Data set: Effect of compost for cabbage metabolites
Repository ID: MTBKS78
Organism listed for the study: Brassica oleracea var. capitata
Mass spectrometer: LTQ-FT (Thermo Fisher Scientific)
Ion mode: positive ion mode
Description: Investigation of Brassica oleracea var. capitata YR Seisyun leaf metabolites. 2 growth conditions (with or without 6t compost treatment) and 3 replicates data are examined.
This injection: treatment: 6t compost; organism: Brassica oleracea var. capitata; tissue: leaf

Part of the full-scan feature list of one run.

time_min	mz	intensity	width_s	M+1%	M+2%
43.68	188.019	2.4e4	22	-	-
43.68	665.494	2.1e4	109	-	-
43.68	696.468	1.3e4	35	-	-
43.68	1125.613	8.6e3	71	-	-
43.72	915.604	1.5e4	28	-	-
43.72	671.464	1.5e4	173	-	-
43.72	592.501	1.5e4	36	-	-
43.75	382.029	3.1e4	49	-	-
43.75	338.341	2.6e4	22	-	-
43.75	573.487	1.1e4	65	-	-
43.75	1102.619	9.0e3	31	-	-
43.78	540.593	1.3e4	65	-	-
43.78	540.604	1.2e4	20	-	-
43.78	811.902	1.1e4	45	-	-
43.78	664.462	8.8e3	26	-	-
43.78	609.236	8.3e3	37	-	-
43.81	834.521	3.7e4	150	-	-
43.81	188.017	2.7e4	16	-	-
43.81	463.130	2.5e4	105	-	-
43.81	1495.784	1.8e4	51	-	-
43.81	753.551	1.5e4	39	-	-
43.81	741.470	1.4e4	36	-	-
43.81	253.086	1.3e4	59	-	-
43.85	469.353	4.2e4	127	-	-
43.85	308.000	2.4e4	28	-	-
43.85	537.149	1.2e4	98	-	-
43.85	224.185	9.7e3	26	-	-
43.85	811.440	8.4e3	28	-	-
43.88	266.232	3.6e4	43	-	-
43.88	695.465	2.7e4	236	-	-
43.88	932.608	1.5e4	22	-	-
43.88	561.826	6.8e3	12	-	-
43.91	932.631	3.9e4	90	-	-
43.91	405.447	1.1e4	30	-	-
43.91	954.564	1.0e4	10	-	-
43.91	559.363	9.8e3	71	-	-
43.91	743.487	8.8e3	18	-	-
43.91	389.111	8.7e3	10	-	-
43.91	709.471	7.7e3	10	-	-
43.95	189.018	1.4e4	43	-	-
